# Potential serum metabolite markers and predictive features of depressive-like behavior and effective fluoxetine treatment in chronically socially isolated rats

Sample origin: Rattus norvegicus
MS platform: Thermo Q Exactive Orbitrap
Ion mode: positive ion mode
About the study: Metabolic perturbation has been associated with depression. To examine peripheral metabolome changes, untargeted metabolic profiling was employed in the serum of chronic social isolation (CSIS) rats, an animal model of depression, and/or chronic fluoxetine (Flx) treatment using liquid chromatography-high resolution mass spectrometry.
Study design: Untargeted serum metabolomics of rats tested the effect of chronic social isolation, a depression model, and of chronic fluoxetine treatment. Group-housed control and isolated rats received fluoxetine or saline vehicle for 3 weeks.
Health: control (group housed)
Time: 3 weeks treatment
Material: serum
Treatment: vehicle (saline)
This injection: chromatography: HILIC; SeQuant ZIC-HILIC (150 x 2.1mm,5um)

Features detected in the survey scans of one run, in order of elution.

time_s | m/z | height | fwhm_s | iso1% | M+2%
168 | 106.0524 | 3.2e4 | 33 | - | -
168 | 628.5365 | 2.7e4 | 20 | - | -
171 | 144.9819 | 1.5e6 | 69 | - | -
171 | 195.1124 | 1.4e6 | 13 | - | -
171 | 159.0761 | 7.1e5 | 13 | - | -
171 | 146.0598 | 3.5e5 | 10 | - | -
171 | 213.1230 | 3.3e5 | 16 | - | -
171 | 414.1300 | 3.2e5 | 13 | - | -
171 | 208.0965 | 2.9e5 | 20 | - | -
171 | 219.0946 | 2.9e5 | 13 | - | -
171 | 148.0390 | 2.0e5 | 13 | - | -
171 | 558.3121 | 2.0e5 | 13 | - | -
171 | 168.0651 | 1.9e5 | 13 | - | -
171 | 154.0859 | 1.3e5 | 20 | - | -
171 | 283.1104 | 1.1e5 | 13 | - | -
171 | 140.0704 | 9.8e4 | 23 | - | -
171 | 212.0916 | 5.7e4 | 16 | - | -
171 | 139.1189 | 4.8e4 | 36 | - | -
171 | 60.0809 | 3.5e4 | 36 | - | -
171 | 68.0494 | 2.3e4 | 23 | - | -
174 | 217.1177 | 1.6e6 | 16 | - | -
174 | 130.0496 | 1.3e6 | 16 | - | -
174 | 466.3150 | 8.2e5 | 13 | - | -
174 | 166.0490 | 7.3e5 | 16 | - | -
174 | 483.3413 | 5.2e5 | 13 | - | -
174 | 199.1073 | 1.2e5 | 13 | - | -
174 | 412.2830 | 1.1e5 | 13 | - | -
174 | 292.0480 | 8.5e4 | 10 | - | -
178 | 70.0651 | 9.1e4 | 23 | - | -
181 | 317.0612 | 1.5e6 | 13 | - | -
181 | 100.0755 | 1.4e6 | 26 | - | -
181 | 454.2089 | 1.3e6 | 13 | - | -
181 | 749.2033 | 1.2e6 | 13 | - | -
181 | 357.1561 | 9.6e5 | 13 | - | -
181 | 116.0525 | 8.2e5 | 10 | - | -
181 | 751.2013 | 7.5e5 | 13 | - | -
181 | 83.0576 | 5.4e5 | 52 | - | -
181 | 120.0653 | 4.5e5 | 16 | - | -
181 | 165.0618 | 4.1e5 | 13 | - | -
181 | 106.0649 | 1.4e5 | 16 | - | -
184 | 237.0914 | 4.1e5 | 23 | - | -
184 | 130.0774 | 3.3e5 | 26 | - | -
184 | 98.9994 | 1.3e5 | 19 | - | -
187 | 115.0540 | 1.2e6 | 26 | - | -
187 | 168.0805 | 6.2e5 | 26 | - | -
187 | 166.0491 | 5.7e5 | 19 | - | -
187 | 207.0664 | 4.6e5 | 16 | - | -
187 | 142.0230 | 3.8e5 | 19 | - | -
187 | 172.0878 | 3.5e5 | 23 | - | -
187 | 240.1403 | 3.3e5 | 16 | - | -
187 | 137.0142 | 3.3e5 | 19 | - | -
187 | 192.0567 | 2.5e5 | 29 | - | -
187 | 653.2008 | 2.3e5 | 16 | - | -
187 | 77.0375 | 2.2e5 | 19 | - | -
187 | 157.0883 | 2.2e5 | 26 | - | -
187 | 125.0086 | 2.1e5 | 26 | - | -
187 | 163.0257 | 1.9e5 | 16 | - | -
187 | 63.0223 | 1.2e5 | 26 | - | -
187 | 67.0540 | 9.7e4 | 19 | - | -
190 | 239.0894 | 1.6e6 | 23 | - | -
190 | 60.0230 | 1.4e6 | 19 | - | -
190 | 721.2104 | 1.3e6 | 16 | 36 | 68
190 | 129.0696 | 1.1e6 | 26 | 14 | -
190 | 140.0259 | 9.8e5 | 23 | - | -
190 | 141.0098 | 9.6e5 | 26 | - | -
190 | 475.1900 | 9.2e5 | 19 | 32 | 74
190 | 153.0695 | 9.1e5 | 23 | 18 | -
190 | 116.0610 | 7.6e5 | 23 | - | -
190 | 154.0774 | 6.8e5 | 23 | 15 | -
190 | 143.0853 | 5.6e5 | 23 | - | -
190 | 144.0931 | 4.6e5 | 19 | - | -
190 | 248.0832 | 4.4e5 | 16 | - | -
190 | 143.0070 | 4.0e5 | 13 | - | -
190 | 416.1093 | 3.4e5 | 23 | - | -
190 | 91.9499 | 3.2e5 | 23 | - | -
190 | 101.0374 | 2.9e5 | 19 | - | -
190 | 114.0103 | 2.7e5 | 23 | - | -
190 | 250.0795 | 2.7e5 | 26 | - | -
190 | 115.0498 | 2.6e5 | 19 | - | -
190 | 60.2738 | 2.4e5 | 19 | - | -
190 | 182.0363 | 2.3e5 | 23 | - | -
190 | 127.0073 | 2.2e5 | 19 | - | -
190 | 116.0574 | 2.1e5 | 19 | - | -
190 | 144.0565 | 2.0e5 | 26 | - | -
190 | 89.0375 | 1.9e5 | 19 | - | -
190 | 141.0695 | 1.9e5 | 45 | - | -
190 | 67.0534 | 1.8e5 | 19 | - | -
190 | 495.6522 | 1.7e5 | 29 | - | -
190 | 185.1199 | 1.7e5 | 19 | - | -
190 | 178.0414 | 1.5e5 | 42 | - | -
190 | 102.0452 | 1.5e5 | 23 | - | -
194 | 238.0757 | 9.9e5 | 23 | - | -
194 | 115.0532 | 8.7e5 | 26 | - | -
194 | 238.0580 | 8.0e5 | 26 | - | -
194 | 138.9943 | 4.9e5 | 26 | - | -
194 | 91.0531 | 4.3e5 | 16 | - | -
194 | 238.0401 | 3.6e5 | 26 | - | -
194 | 238.0028 | 3.6e5 | 23 | - | -
194 | 238.1330 | 3.4e5 | 29 | - | -
194 | 118.0649 | 3.0e5 | 26 | - | -
194 | 719.1924 | 2.9e5 | 23 | - | -
194 | 149.0144 | 2.5e5 | 26 | - | -
194 | 127.0533 | 2.4e5 | 23 | - | -
194 | 138.0091 | 2.0e5 | 23 | - | -
194 | 181.0526 | 1.6e5 | 26 | - | -
194 | 167.0390 | 1.5e5 | 23 | - | -
197 | 264.0534 | 3.4e5 | 16 | - | -
197 | 83.0636 | 2.9e5 | 19 | - | -
197 | 84.0806 | 2.4e5 | 124 | - | -
200 | 61.0395 | 8.0e5 | 13 | - | -
200 | 142.0775 | 2.1e5 | 45 | - | -
200 | 668.4723 | 1.2e5 | 13 | - | -
203 | 177.0463 | 4.7e5 | 16 | - | -
203 | 375.2088 | 2.3e5 | 16 | - | -
203 | 179.0434 | 1.8e5 | 32 | - | -
203 | 152.0703 | 1.8e5 | 23 | - | -
207 | 640.4403 | 1.1e6 | 13 | 37 | -
207 | 227.1021 | 5.8e5 | 36 | - | -
207 | 120.0653 | 4.8e5 | 22 | - | -
207 | 102.0624 | 4.0e5 | 19 | - | -
207 | 170.1171 | 3.9e5 | 29 | - | -
207 | 184.0602 | 3.9e5 | 16 | - | -
207 | 335.0210 | 3.4e5 | 13 | - | -
207 | 280.0476 | 2.0e5 | 19 | - | -
207 | 102.0609 | 1.9e5 | 16 | - | -
207 | 250.4587 | 1.7e5 | 19 | - | -
207 | 208.0966 | 8.2e4 | 26 | - | -
213 | 103.0630 | 1.4e6 | 13 | - | -
213 | 61.0367 | 8.4e5 | 13 | - | -
213 | 102.0627 | 6.9e5 | 16 | - | -
213 | 102.0689 | 5.9e5 | 13 | - | -
213 | 284.3304 | 5.9e5 | 13 | - | -
213 | 363.0666 | 2.3e5 | 16 | - | -
213 | 79.0500 | 1.3e5 | 19 | - | -
213 | 220.1773 | 9.4e4 | 22 | - | -
216 | 225.0809 | 1.7e6 | 16 | - | -
216 | 165.0462 | 1.5e6 | 13 | - | -
216 | 139.0499 | 1.4e6 | 9 | - | -
216 | 665.1466 | 1.4e6 | 13 | - | -
216 | 128.0618 | 1.3e6 | 13 | - | -
216 | 153.0695 | 1.0e6 | 13 | - | -
216 | 151.0306 | 9.9e5 | 13 | - | -
216 | 129.0695 | 7.8e5 | 13 | - | -
216 | 140.0259 | 7.6e5 | 13 | - | -
216 | 141.0098 | 7.6e5 | 13 | - | -
216 | 248.0831 | 7.4e5 | 19 | - | -
216 | 138.9942 | 7.0e5 | 13 | - | -
216 | 154.0774 | 5.5e5 | 13 | - | -
216 | 272.2938 | 4.9e5 | 13 | - | -
216 | 143.0852 | 4.1e5 | 13 | - | -
216 | 153.0275 | 3.5e5 | 16 | - | -
216 | 342.3354 | 3.4e5 | 26 | - | -
216 | 270.3143 | 3.1e5 | 9 | - | -
216 | 142.0229 | 2.9e5 | 19 | - | -
216 | 116.0613 | 2.8e5 | 13 | - | -
216 | 152.0616 | 2.6e5 | 16 | - | -
216 | 130.0774 | 2.5e5 | 16 | - | -
216 | 144.0930 | 2.5e5 | 13 | - | -
216 | 172.0877 | 2.5e5 | 13 | - | -
216 | 140.9912 | 1.9e5 | 16 | - | -
216 | 459.0973 | 1.9e5 | 10 | - | -
216 | 143.0070 | 1.8e5 | 13 | - | -
216 | 370.3664 | 1.7e5 | 19 | - | -
216 | 102.0913 | 1.3e5 | 29 | - | -
216 | 612.4086 | 1.1e5 | 16 | - | -
216 | 194.1174 | 1.0e5 | 26 | - | -
216 | 300.2521 | 1.0e5 | 19 | - | -
216 | 116.1068 | 7.2e4 | 22 | - | -
219 | 196.0600 | 1.4e6 | 13 | - | -
219 | 253.0480 | 8.2e5 | 19 | - | -
219 | 363.2088 | 6.8e5 | 13 | - | -
219 | 242.2833 | 6.2e5 | 13 | - | -
219 | 74.0963 | 4.5e5 | 104 | - | -
219 | 402.1300 | 4.3e5 | 16 | - | -
219 | 134.0597 | 2.8e5 | 13 | - | -
219 | 314.3406 | 1.9e5 | 13 | - | -
219 | 366.3354 | 1.6e5 | 26 | - | -
219 | 488.0621 | 1.5e5 | 19 | - | -
219 | 404.1273 | 1.2e5 | 19 | - | -
219 | 154.9897 | 5.7e4 | 23 | - | -
223 | 144.9819 | 1.5e6 | 36 | - | -
223 | 244.0268 | 3.8e5 | 16 | - | -
223 | 294.0630 | 2.3e5 | 13 | - | -
223 | 429.3717 | 1.8e5 | 16 | - | -
223 | 195.1224 | 9.9e4 | 26 | - | -
223 | 272.2579 | 9.2e4 | 16 | - | -
223 | 334.2369 | 8.6e4 | 26 | - | -
223 | 201.9903 | 7.9e4 | 19 | - | -
226 | 151.0611 | 8.2e5 | 16 | - | -
226 | 150.0547 | 4.9e5 | 23 | - | -
226 | 144.0652 | 4.6e5 | 16 | - | -
226 | 168.0651 | 4.2e5 | 16 | - | -
226 | 219.1738 | 3.7e5 | 29 | - | -
226 | 130.0496 | 1.4e5 | 23 | - | -
229 | 148.0424 | 7.9e5 | 16 | - | -
229 | 269.0952 | 4.7e5 | 20 | - | -
229 | 120.0801 | 3.3e5 | 10 | - | -
229 | 122.0962 | 2.5e5 | 36 | - | -
232 | 164.0525 | 1.5e6 | 16 | - | -
232 | 147.0914 | 1.1e6 | 13 | - | -
